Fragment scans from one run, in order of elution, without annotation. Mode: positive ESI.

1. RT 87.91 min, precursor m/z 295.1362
-----
100.0954(14.4)
123.0627(16.5)
125.8515(4.8)
140.1744(44.6)
154.2018(5.3)
165.2036(11.5)
167.2184(3.9)
194.1240(9.9)
196.2480(62.5)
196.9437(15.8)
206.9360(3.1)
221.2323(5.1)
221.9789(8.2)
233.2463(3.1)
239.2659(8.2)
251.2785(13.8)
253.2930(19.1)
259.3128(11.7)
278.2994(100.0)
279.0215(6.5)
-----

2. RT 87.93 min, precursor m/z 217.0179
-----
90.1240(3.4)
125.1214(4.8)
141.1861(5.7)
142.1520(9.9)
155.1695(11.4)
157.1930(67.6)
158.1664(35.4)
161.1989(6.2)
182.1712(7.0)
183.0021(3.9)
187.2011(6.1)
198.1873(33.0)
199.1863(100.0)
-----

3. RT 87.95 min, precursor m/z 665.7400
-----
338.3768(0.7)
352.3935(16.1)
353.3968(4.4)
356.3883(1.8)
646.7220(7.5)
647.7261(5.0)
665.7361(100.0)
-----

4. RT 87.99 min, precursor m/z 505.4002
-----
108.0835(4.2)
243.8794(3.4)
281.2719(6.2)
283.2370(19.2)
292.2087(3.0)
299.2516(3.5)
305.3456(3.9)
329.3636(4.9)
335.2836(3.5)
343.1982(6.8)
344.0730(4.1)
364.3887(4.2)
384.2858(3.6)
389.4245(5.9)
415.3315(3.3)
416.4831(5.7)
417.4171(7.9)
420.2701(12.5)
421.2413(12.0)
431.6926(5.2)
438.4044(3.0)
444.7191(8.5)
447.4871(15.4)
448.4241(4.1)
449.4114(3.5)
461.4088(6.2)
463.4161(5.2)
467.7578(3.9)
469.7873(11.7)
471.4071(5.1)
472.8009(4.1)
474.3025(6.0)
477.6824(6.1)
487.5826(100.0)
488.5533(25.1)
497.3333(25.3)
-----

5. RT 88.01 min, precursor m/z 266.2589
-----
126.1512(7.7)
153.1509(7.5)
154.1775(19.6)
166.2163(66.7)
181.1124(12.3)
194.1638(87.5)
195.2468(6.0)
207.2126(3.8)
208.2329(18.9)
209.1964(100.0)
209.9669(5.0)
222.2328(3.7)
224.2502(3.8)
238.1599(6.0)
248.2956(31.7)
249.2355(15.6)
-----

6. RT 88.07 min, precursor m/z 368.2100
-----
132.1714(100.0)
310.2570(4.3)
351.4212(6.1)
-----

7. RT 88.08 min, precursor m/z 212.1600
-----
112.1148(5.3)
113.0905(39.6)
126.0741(43.8)
138.1362(10.9)
140.1673(100.0)
141.0852(12.5)
171.0904(6.7)
175.8732(5.3)
183.2029(5.8)
194.2381(98.4)
-----

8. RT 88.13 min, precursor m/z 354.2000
-----
103.1230(100.0)
118.1554(34.4)
175.1993(71.2)
335.4177(5.4)
337.3727(42.4)
-----

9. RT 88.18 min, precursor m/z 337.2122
-----
123.1583(9.3)
179.1300(6.3)
209.1756(3.6)
229.1569(5.3)
233.2876(3.1)
235.2782(7.5)
237.2724(8.9)
247.2603(3.2)
252.2267(8.4)
263.3192(4.2)
269.1965(5.2)
275.3283(5.4)
277.2934(35.0)
293.7348(4.3)
319.3407(100.0)
320.3903(28.2)
-----

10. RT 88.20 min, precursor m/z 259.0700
-----
138.1614(5.4)
141.1037(5.8)
155.9343(8.9)
157.0949(9.5)
161.1826(5.2)
162.1586(95.9)
163.1534(8.7)
175.2029(3.8)
182.1835(3.2)
185.1797(86.2)
199.2180(57.3)
201.2285(8.7)
202.1600(20.4)
203.2497(13.4)
204.0242(8.0)
215.2556(11.0)
216.2624(4.2)
217.2184(35.0)
223.2063(5.6)
224.2270(4.0)
229.2528(38.7)
241.2620(100.0)
245.2994(3.1)
-----

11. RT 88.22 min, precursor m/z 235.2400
-----
132.9986(5.0)
138.1158(98.4)
138.8562(8.9)
164.1756(3.6)
175.1867(56.0)
175.9421(14.5)
192.9458(100.0)
207.0785(10.1)
218.2341(28.8)
-----

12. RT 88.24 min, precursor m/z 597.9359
-----
211.2487(7.4)
237.2539(9.1)
281.3094(11.2)
323.3249(7.7)
337.3594(9.6)
339.3298(12.1)
355.2767(7.8)
368.3827(7.2)
385.0338(11.6)
390.4061(7.2)
407.2253(7.7)
416.3044(12.0)
423.3998(10.4)
428.3560(7.7)
455.3900(15.3)
466.5338(10.5)
479.4141(7.5)
482.3061(7.4)
483.3477(10.9)
494.1104(8.6)
513.2512(72.1)
523.5457(10.2)
524.6030(10.6)
535.3831(17.5)
537.8861(62.3)
538.5591(31.5)
539.5990(45.0)
540.5826(21.1)
552.5926(8.2)
553.6293(16.5)
554.4095(14.4)
555.3397(10.5)
562.6772(11.5)
579.7294(74.8)
580.7190(100.0)
581.6373(77.5)
-----

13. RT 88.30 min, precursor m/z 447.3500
-----
99.0503(9.1)
141.1080(50.0)
149.0563(6.0)
235.2918(12.1)
289.1407(100.0)
307.2996(28.0)
321.1903(3.4)
335.2970(3.1)
359.4092(3.4)
362.2403(4.0)
363.1124(4.3)
387.4012(7.4)
389.2609(9.3)
411.3957(5.4)
429.4572(35.3)
430.4176(7.3)
431.2027(42.2)
-----

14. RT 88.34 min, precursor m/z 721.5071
-----
184.1780(66.4)
185.1797(8.9)
437.4979(9.8)
443.4427(11.2)
509.6781(9.4)
537.7042(9.6)
552.2711(8.8)
562.8782(11.6)
573.7582(13.1)
576.1311(10.4)
578.6409(10.5)
580.6953(27.8)
591.6616(9.4)
595.6037(72.3)
596.5646(11.8)
597.7780(42.9)
623.7325(21.2)
634.7415(8.9)
636.3713(19.6)
637.3137(24.9)
639.5287(12.7)
660.9109(32.7)
661.6632(21.6)
662.5643(24.2)
663.8403(30.6)
676.9564(14.1)
678.8928(21.5)
679.7124(18.6)
685.7960(17.8)
686.6965(13.7)
689.8573(15.1)
702.8577(47.0)
703.8955(100.0)
704.7661(59.3)
705.7321(9.7)
712.9344(9.0)
-----

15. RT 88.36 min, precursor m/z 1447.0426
-----
575.8144(17.0)
577.0187(6.0)
714.7260(7.0)
745.8131(6.8)
826.7179(7.0)
828.6506(12.2)
844.7915(14.6)
845.5325(9.5)
853.8729(70.5)
854.6455(67.9)
860.1007(6.0)
869.1150(7.3)
871.7062(99.3)
872.7712(100.0)
873.5040(5.9)
874.7499(10.7)
881.8982(9.5)
882.8002(6.8)
900.9823(9.2)
901.9681(6.8)
927.7894(6.4)
1084.2198(6.0)
1111.1272(7.7)
1123.6154(7.7)
1193.8446(11.9)
1195.3900(8.8)
1217.4341(8.2)
1342.9789(7.5)
1362.4937(27.6)
1366.8794(7.4)
1402.8610(20.2)
1405.0347(6.6)
1411.3693(10.2)
1427.6610(9.6)
1429.8184(30.1)
1437.8950(11.2)
-----

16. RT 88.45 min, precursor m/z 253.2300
-----
112.1305(3.2)
138.1271(58.6)
139.1283(23.9)
141.1623(17.1)
153.1688(27.1)
178.1964(28.7)
179.2144(6.2)
180.2271(69.2)
182.1447(8.4)
193.2364(8.3)
195.1340(17.8)
196.2447(100.0)
197.1699(9.9)
211.0310(19.3)
236.2730(51.9)
-----

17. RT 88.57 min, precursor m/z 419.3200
-----
149.0233(32.0)
318.9696(3.5)
360.8387(100.0)
378.8489(4.3)
-----

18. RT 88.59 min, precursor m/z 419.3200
-----
127.1095(65.4)
149.0908(16.5)
273.8991(5.7)
275.2462(100.0)
293.3187(30.6)
334.2418(7.5)
345.3774(3.9)
359.3688(13.6)
360.9076(9.4)
362.3836(3.4)
373.7661(4.0)
377.6712(4.4)
401.4278(27.8)
402.4629(13.5)
-----

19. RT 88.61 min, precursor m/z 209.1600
-----
123.1318(3.1)
149.1228(69.4)
151.0659(5.6)
152.1856(27.3)
191.1382(100.0)
192.1493(13.6)
-----

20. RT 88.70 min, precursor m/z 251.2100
-----
111.1300(6.6)
121.1334(5.3)
134.9297(9.3)
137.1581(6.0)
165.1250(6.2)
175.1861(20.5)
179.2205(100.0)
180.1935(36.9)
181.2214(7.3)
190.8255(19.0)
195.1339(24.5)
206.2353(7.4)
209.2292(29.2)
210.2313(7.0)
223.2024(10.0)
-----

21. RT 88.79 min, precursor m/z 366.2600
-----
95.0854(26.5)
107.8711(20.6)
111.1157(24.6)
132.1399(22.9)
137.1316(22.0)
151.1528(18.9)
154.1201(100.0)
173.1423(17.3)
198.7767(18.7)
268.2998(41.2)
320.1248(18.6)
330.2120(25.1)
348.1202(23.9)
-----

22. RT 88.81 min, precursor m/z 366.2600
-----
204.0753(3.8)
206.1779(3.6)
208.2393(4.2)
218.9912(3.8)
221.2252(4.3)
226.2477(5.1)
232.2581(5.7)
240.2344(7.7)
247.2650(9.1)
249.2477(4.3)
251.0111(3.8)
254.3038(4.1)
264.2463(5.9)
267.3311(8.5)
273.2762(9.1)
281.1203(10.3)
282.1469(8.6)
291.0367(3.5)
292.1765(4.7)
295.1454(4.6)
298.2821(4.7)
301.9244(3.7)
306.2583(42.3)
307.2963(22.1)
308.2329(33.1)
309.3051(19.0)
320.3925(7.3)
323.3225(6.2)
324.3645(13.8)
334.3154(5.6)
339.3807(5.9)
348.3381(100.0)
349.3396(48.5)
351.1671(3.4)
-----

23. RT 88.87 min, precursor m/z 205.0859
-----
117.0865(7.3)
126.1296(5.1)
135.0958(23.4)
146.9902(10.7)
148.0019(26.4)
149.9858(12.9)
163.1586(100.0)
177.8218(7.3)
187.0630(13.5)
188.0457(23.2)
188.9234(5.4)
-----

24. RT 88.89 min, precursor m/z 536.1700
-----
149.0449(37.3)
167.0554(15.1)
221.0840(8.5)
223.0636(9.8)
239.0948(6.2)
281.0512(51.7)
299.0618(100.0)
302.9084(4.7)
320.9194(8.7)
322.9152(5.0)
341.0178(7.4)
344.9762(11.9)
358.8442(5.4)
359.0286(14.7)
415.0367(50.5)
417.8573(24.3)
433.8515(3.7)
434.8607(4.3)
451.8622(7.9)
476.7545(3.1)
476.8701(52.8)
503.1072(9.9)
-----

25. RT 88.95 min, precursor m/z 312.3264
-----
126.0190(5.6)
138.9977(5.1)
143.0457(16.7)
151.0245(14.2)
167.1741(12.6)
172.2030(15.3)
173.1872(13.1)
214.2433(7.1)
227.1895(50.6)
228.2129(6.9)
249.1240(10.2)
252.3039(100.0)
255.3111(27.4)
269.2918(7.7)
-----

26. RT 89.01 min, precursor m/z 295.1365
-----
138.1669(7.0)
139.1623(9.5)
179.1977(6.1)
194.0017(6.5)
197.1979(6.1)
207.2244(4.5)
211.2122(4.0)
235.2942(16.1)
237.1743(12.8)
238.2989(100.0)
239.1488(4.4)
253.2743(11.7)
259.3111(8.4)
263.3028(3.7)
277.3095(73.7)
278.2794(38.5)
-----

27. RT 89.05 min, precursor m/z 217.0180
-----
113.0905(3.2)
127.9434(3.7)
133.1614(4.6)
143.0088(19.3)
147.1802(6.9)
155.0908(48.0)
156.2063(10.5)
157.1609(100.0)
158.1795(39.2)
161.1577(3.2)
176.1226(41.2)
-----

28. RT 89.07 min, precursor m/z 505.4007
-----
203.1984(4.3)
235.2397(3.7)
283.0748(7.7)
311.2215(4.8)
319.2447(4.6)
343.2404(5.6)
350.1150(5.5)
351.3479(9.1)
357.2159(5.2)
359.4105(9.0)
363.2243(3.7)
368.2211(4.0)
385.3580(4.1)
391.4806(5.0)
393.3215(3.8)
403.3941(4.9)
407.4854(7.5)
415.4483(3.4)
417.3124(4.9)
420.2458(18.7)
421.0455(13.2)
423.3378(4.4)
444.4985(4.3)
445.4948(30.8)
446.2552(3.9)
447.3352(33.5)
448.4799(15.0)
449.6943(9.5)
461.4254(11.4)
469.4885(18.0)
470.3837(6.4)
475.4831(6.2)
487.5007(100.0)
488.4136(14.9)
489.2308(4.6)
497.1492(30.9)
-----

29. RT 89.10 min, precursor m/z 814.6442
-----
184.0747(100.0)
185.1044(4.9)
503.5551(3.7)
534.5544(3.5)
559.6770(13.9)
573.6300(7.7)
615.5999(3.9)
623.0632(3.4)
630.7927(21.9)
703.8467(3.6)
713.6997(5.6)
728.7218(3.4)
730.0164(6.3)
730.9889(4.0)
733.9717(3.5)
741.9503(4.5)
755.8051(15.1)
757.7686(17.1)
758.9640(6.7)
780.8021(7.4)
797.9496(67.2)
798.9133(11.7)
800.1128(7.5)
806.8287(4.1)
-----

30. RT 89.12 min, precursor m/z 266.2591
-----
113.1499(9.8)
153.1576(4.5)
167.2109(85.4)
167.9741(6.0)
170.1839(6.9)
181.0007(8.7)
208.2578(15.1)
209.2330(100.0)
210.1744(8.8)
223.1899(4.4)
-----

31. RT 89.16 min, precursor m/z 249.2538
-----
132.1512(100.0)
-----

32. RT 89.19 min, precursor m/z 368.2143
-----
132.1619(100.0)
132.8437(11.5)
308.1860(9.9)
310.2113(6.3)
350.3888(26.4)
351.3549(5.5)
-----

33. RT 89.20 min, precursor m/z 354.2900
-----
103.0838(100.0)
118.1555(36.2)
175.1770(72.6)
337.3473(41.5)
-----

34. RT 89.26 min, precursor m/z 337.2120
-----
123.1292(4.6)
149.1599(4.0)
197.1949(3.5)
221.2003(4.0)
238.2334(14.2)
253.1808(5.9)
277.2969(17.9)
278.1981(7.8)
279.2455(23.0)
292.2293(5.2)
293.2872(5.2)
294.0861(5.2)
309.2067(14.9)
319.3690(100.0)
320.3191(15.1)
-----

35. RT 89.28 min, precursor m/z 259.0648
-----
109.0138(4.7)
113.0150(3.0)
129.1165(5.4)
139.0901(5.6)
141.1878(3.2)
143.1211(4.9)
144.1649(4.0)
155.2039(3.0)
157.2025(4.3)
159.1070(3.9)
162.1546(92.4)
175.1536(8.7)
185.2185(78.4)
186.1641(5.0)
187.2425(7.0)
187.9527(3.2)
199.2193(49.9)
200.1700(34.0)
201.2254(16.5)
203.2329(21.1)
213.2272(10.1)
214.1418(9.5)
215.2166(11.6)
217.1891(19.3)
223.2845(11.5)
224.2519(3.8)
225.2778(6.8)
229.2128(37.6)
231.2895(16.3)
241.2293(100.0)
242.2097(47.1)
-----

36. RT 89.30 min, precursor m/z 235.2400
-----
115.1155(3.5)
132.1725(50.8)
137.0429(4.1)
138.1472(77.4)
138.8346(8.6)
151.1261(4.8)
158.0717(3.6)
163.1960(7.3)
175.2053(40.7)
175.9708(8.9)
177.0552(8.0)
179.2138(6.0)
192.1241(17.2)
193.1158(100.0)
194.0917(5.8)
217.2643(86.0)
218.2730(23.0)
-----

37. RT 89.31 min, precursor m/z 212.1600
-----
127.1581(5.0)
152.1408(41.1)
154.1703(100.0)
155.1862(80.6)
155.8713(4.5)
168.1928(5.1)
169.2044(5.4)
170.1460(28.7)
171.1912(5.1)
-----

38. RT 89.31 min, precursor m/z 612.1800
-----
149.0449(13.5)
167.0553(6.1)
221.0840(22.9)
222.0844(5.8)
223.0806(9.7)
239.0950(12.2)
240.0968(3.9)
241.0915(4.9)
281.0518(8.0)
282.0507(3.3)
283.0492(4.7)
285.0097(12.6)
286.0089(5.3)
287.0066(8.8)
299.0615(15.4)
300.0634(5.4)
301.0588(8.6)
355.0697(63.2)
356.0703(37.6)
357.0674(100.0)
357.1529(3.2)
400.9845(3.2)
402.9829(7.3)
416.0345(3.1)
417.0349(13.0)
420.9933(6.7)
491.0514(6.1)
-----

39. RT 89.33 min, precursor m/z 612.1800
-----
221.1205(4.7)
269.0270(3.1)
283.2961(5.8)
355.1297(48.5)
356.1616(33.9)
357.1663(100.0)
358.1066(3.4)
373.2302(7.5)
527.2625(9.1)
552.4873(5.3)
554.5931(3.0)
579.2175(9.4)
593.7534(7.2)
594.6488(10.7)
595.5809(16.9)
-----

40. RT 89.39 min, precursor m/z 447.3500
-----
99.1370(11.4)
141.0917(56.5)
149.1682(3.9)
167.1712(4.5)
289.2352(100.0)
307.3492(29.7)
343.2303(4.4)
362.2986(4.4)
363.2291(4.7)
387.3299(6.5)
389.3622(6.7)
429.4956(32.9)
430.5139(10.7)
431.3388(37.6)
-----

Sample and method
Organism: Homo sapiens
MS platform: LTQ Orbitrap Velos
Sample: treatment: mock infection; material: primary human airway epithelial cells; time: 0 h; method: lipidomics LC-MS/MS positive mode, HSS T3 column, LTQ Orbitrap Velos
Project: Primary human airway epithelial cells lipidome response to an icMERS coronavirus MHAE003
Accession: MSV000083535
